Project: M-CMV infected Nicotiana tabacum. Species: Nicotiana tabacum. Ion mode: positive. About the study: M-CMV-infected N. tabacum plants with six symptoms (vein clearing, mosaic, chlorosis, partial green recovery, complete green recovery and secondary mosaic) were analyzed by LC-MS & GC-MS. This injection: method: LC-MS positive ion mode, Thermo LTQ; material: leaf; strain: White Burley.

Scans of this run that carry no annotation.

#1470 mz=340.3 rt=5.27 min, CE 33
strong (>30%): 261.2 287.2 322.2
medium (5-30%): 177.1 203.2 229.2 243.3 269.4 303.9 304.5 305.4 321.6
weak (<5%): 137.1 179.1 195.2 213.2 221.1 255.3 259.3 312.0 323.4

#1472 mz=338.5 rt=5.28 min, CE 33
strong (>30%): 303.4 321.3
medium (5-30%): 149.0 226.3 240.4 254.2 268.3 301.3 304.5 322.4
weak (<5%): 111.0 125.1 135.0 137.0 142.1 163.2 170.1 177.2 184.1 191.1 198.2 205.3 207.1 212.3 233.3 247.1 282.3 319.3

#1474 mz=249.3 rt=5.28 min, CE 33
strong (>30%): 193.1
medium (5-30%): 194.2
weak (<5%): 137.0 231.1 233.2

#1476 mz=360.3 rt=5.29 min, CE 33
strong (>30%): 343.1
medium (5-30%): 163.1 342.4

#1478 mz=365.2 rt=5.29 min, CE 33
strong (>30%): 243.1
medium (5-30%): 244.2 347.3
weak (<5%): 315.1 346.5

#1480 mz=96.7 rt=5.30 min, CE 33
strong (>30%): 97.0
weak (<5%): 69.0

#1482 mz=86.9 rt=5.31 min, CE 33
strong (>30%): 86.9
medium (5-30%): 86.0

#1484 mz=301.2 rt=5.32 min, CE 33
strong (>30%): 245.0
medium (5-30%): 171.0 246.1 283.3
weak (<5%): 255.3

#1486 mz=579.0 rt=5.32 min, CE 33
strong (>30%): 301.1

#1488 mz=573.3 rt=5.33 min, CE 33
strong (>30%): 301.2 383.4 437.2 485.5 505.3 526.3 537.6 541.6 553.2 555.4
medium (5-30%): 293.4 295.4 299.3 339.2 345.6 438.1 475.7 504.2 512.6 513.4 519.0 527.8 528.4 529.3 535.4 538.8 540.7 542.6

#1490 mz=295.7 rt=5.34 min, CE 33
strong (>30%): 227.0 277.2
medium (5-30%): 233.0 250.8 259.1 263.3 276.6 278.3
weak (<5%): 163.1 233.9 245.1 249.2 264.6 268.3 279.2 280.7

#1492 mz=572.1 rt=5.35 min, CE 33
strong (>30%): 293.3
medium (5-30%): 301.3
weak (<5%): 294.3 539.6 552.7 553.7 555.7

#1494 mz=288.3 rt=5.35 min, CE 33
strong (>30%): 269.3 270.5 271.3
medium (5-30%): 105.9 125.1 134.9 147.0 161.1 173.0 187.2 199.1 203.2 213.1 215.3 216.8 220.9 225.0 227.1 229.2 231.1 241.2 243.1 245.2 253.0 258.2 259.2
weak (<5%): 123.0 191.2

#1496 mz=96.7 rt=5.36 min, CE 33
strong (>30%): 95.9
medium (5-30%): 96.9

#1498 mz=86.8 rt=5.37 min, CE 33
strong (>30%): 86.9
medium (5-30%): 85.9

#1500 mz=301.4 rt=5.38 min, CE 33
strong (>30%): 282.3 283.3
medium (5-30%): 245.0 284.3
weak (<5%): 241.4 246.2 255.2 269.3

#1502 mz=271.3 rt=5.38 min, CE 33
strong (>30%): 147.0 161.0 173.1 187.1 201.2 215.1 229.2
medium (5-30%): 80.9 95.0 105.0 107.0 109.1 119.1 121.1 123.1 133.0 134.9 145.0 149.1 159.0 163.0 175.1 177.0 189.2 191.2 228.4 243.2 253.2

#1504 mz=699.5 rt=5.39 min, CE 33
strong (>30%): 537.5
medium (5-30%): 365.3 538.5
weak (<5%): 347.3 421.3

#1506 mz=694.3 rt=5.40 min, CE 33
strong (>30%): 353.3 497.4 514.5 659.4
medium (5-30%): 243.3 261.2 335.4 515.2 663.5 676.8
weak (<5%): 461.5 479.5 513.4 557.5 675.7 677.4

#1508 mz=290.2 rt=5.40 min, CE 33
strong (>30%): 231.3 271.2
medium (5-30%): 133.1 135.1 161.1 215.1 245.3 272.3
weak (<5%): 95.1 109.1 118.9 123.0 137.1 147.0 149.0 163.1 165.2 175.0 179.0 187.1 189.3 201.3 203.2 205.2 229.3 232.3 233.3 273.2

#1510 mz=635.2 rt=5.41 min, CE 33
strong (>30%): 329.4
weak (<5%): 616.6

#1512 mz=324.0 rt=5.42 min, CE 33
strong (>30%): 305.4 306.5
medium (5-30%): 100.0 113.0 203.9 220.2 221.3 228.1 239.2 244.2 261.3 262.4 263.2 280.5 281.4 287.1 288.3 291.2 292.1 304.8 307.5 308.6 309.9
weak (<5%): 128.2 183.3 222.2 235.0 278.3

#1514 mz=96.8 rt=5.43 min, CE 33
strong (>30%): 95.8
medium (5-30%): 97.0

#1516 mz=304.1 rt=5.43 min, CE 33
strong (>30%): 286.8
medium (5-30%): 199.1
weak (<5%): 110.9

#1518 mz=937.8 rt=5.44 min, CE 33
strong (>30%): 659.6 681.4 682.5
medium (5-30%): 519.6 660.6 775.7
weak (<5%): 347.2 405.3 497.5 520.5 776.8

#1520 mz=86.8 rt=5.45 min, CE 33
strong (>30%): 86.9
medium (5-30%): 85.9

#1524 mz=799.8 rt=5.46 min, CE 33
strong (>30%): 519.5 521.5
medium (5-30%): 520.4 522.6

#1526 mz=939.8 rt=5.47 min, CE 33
strong (>30%): 659.6 660.6 681.6 682.6
medium (5-30%): 661.6 683.6 775.7 776.8
weak (<5%): 497.5 498.5 519.5 520.5 684.6 777.8

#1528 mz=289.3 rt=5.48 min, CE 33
strong (>30%): 271.3
medium (5-30%): 133.1 135.1 215.2 231.3 233.3 245.2
weak (<5%): 95.0 109.0 111.0 119.0 123.2 147.1 149.2 161.2 163.1 165.1 173.1 175.0 177.2 179.2 187.2 189.3 201.1 203.3 205.2 229.2

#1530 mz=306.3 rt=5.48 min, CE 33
strong (>30%): 271.3 289.3
medium (5-30%): 179.2 205.2 215.2 231.3 233.2 288.6
weak (<5%): 111.1 119.1 123.0 133.0 147.1 159.1 161.1 165.2 201.1 261.4

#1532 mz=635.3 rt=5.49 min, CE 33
strong (>30%): 329.3

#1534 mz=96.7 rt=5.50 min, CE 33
strong (>30%): 96.9
weak (<5%): 68.9

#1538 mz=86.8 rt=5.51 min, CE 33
strong (>30%): 86.9
medium (5-30%): 86.0

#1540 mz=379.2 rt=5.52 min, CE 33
strong (>30%): 250.0 361.8
medium (5-30%): 361.0

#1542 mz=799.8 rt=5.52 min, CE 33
strong (>30%): 519.5 521.4
medium (5-30%): 520.4 522.4

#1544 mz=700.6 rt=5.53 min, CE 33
strong (>30%): 357.3 429.3 683.5
medium (5-30%): 358.3 430.3 681.5 682.9
weak (<5%): 269.2 375.1 376.2 411.3 502.5

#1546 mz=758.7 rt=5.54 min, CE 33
strong (>30%): 281.0 429.2 503.1
medium (5-30%): 265.3 282.1 298.9 325.2 327.2 341.1 344.9 355.2 358.8 415.2 454.1 478.5 481.3 496.4 504.1 518.9 519.7 578.1 699.1 707.7 708.6 711.5 724.8 739.9 740.7

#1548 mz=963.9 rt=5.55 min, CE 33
strong (>30%): 681.6 685.6
medium (5-30%): 519.5 523.5 682.6 686.6 801.8 802.9
weak (<5%): 347.2 405.3 683.6

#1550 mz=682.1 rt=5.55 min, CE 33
strong (>30%): 519.2 649.5 663.4 664.4 665.3
medium (5-30%): 254.1 333.6 339.5 378.2 405.4 428.9 478.4 480.3 485.4 516.6 520.6 521.6 549.5 557.9 613.4 614.4 615.4 636.4 637.6 648.4 650.9 653.1 662.6

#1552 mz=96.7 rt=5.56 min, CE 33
strong (>30%): 95.9
medium (5-30%): 97.0

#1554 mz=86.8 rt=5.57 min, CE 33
strong (>30%): 86.8
weak (<5%): 68.9

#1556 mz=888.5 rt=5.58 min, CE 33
strong (>30%): 283.0 626.7
medium (5-30%): 284.1 285.1 551.6 589.7 603.5 604.7 611.6 627.6 630.7 631.5 632.5 659.4 660.6 661.6 801.8 818.9 819.8 820.8 827.8 829.7 851.9 852.9 853.9 868.8 869.7 870.7

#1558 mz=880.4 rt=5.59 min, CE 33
strong (>30%): 287.1 579.7 607.8
medium (5-30%): 577.8 578.9 597.7 598.7 599.7 601.7 602.7 603.7 605.7 606.8 621.6 623.7 625.6 793.7 794.7 819.8 820.8 843.7 846.1 847.0 848.1 861.2 861.8 862.7 863.6

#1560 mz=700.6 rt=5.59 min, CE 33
strong (>30%): 429.4 683.4
medium (5-30%): 357.3 430.5 681.4 682.8
weak (<5%): 269.1 358.5 375.1

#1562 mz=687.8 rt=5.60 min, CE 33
strong (>30%): 301.3 319.4
medium (5-30%): 320.4 431.0
weak (<5%): 302.2 369.5 669.4 671.8

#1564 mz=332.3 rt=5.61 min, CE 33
strong (>30%): 315.4
medium (5-30%): 313.4 314.8
weak (<5%): 268.6 269.4 277.3 285.4 299.3 301.2

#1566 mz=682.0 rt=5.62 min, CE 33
strong (>30%): 467.4 519.4 614.4 663.8 664.5 665.4
medium (5-30%): 253.2 378.2 400.2 405.2 426.6 437.8 496.5 497.3 511.5 520.1 521.6 584.7 613.4 621.4 623.7 628.7 637.8 644.9 648.7 649.6 662.8 666.7

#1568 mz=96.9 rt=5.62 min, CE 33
strong (>30%): 95.8
medium (5-30%): 96.9

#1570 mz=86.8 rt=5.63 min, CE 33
strong (>30%): 86.8
weak (<5%): 69.1

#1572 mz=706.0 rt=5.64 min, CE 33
strong (>30%): 453.4 521.6 645.8 687.5
medium (5-30%): 309.3 424.6 449.3 454.4 477.4 503.3 504.5 519.6 520.8 525.4 537.6 568.3 576.9 631.6 646.6 655.3 659.0 660.7 669.6 672.3 674.2 686.5 688.6 689.8

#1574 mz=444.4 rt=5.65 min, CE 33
strong (>30%): 261.1
medium (5-30%): 262.3 277.3 289.2 297.4 307.0 317.2 319.5 364.4 370.0 372.8 374.9 384.5 385.4 387.3 397.6 399.5 403.5 407.4 411.5 412.5 413.3 415.7 425.4 426.9 429.3 430.6
weak (<5%): 255.0
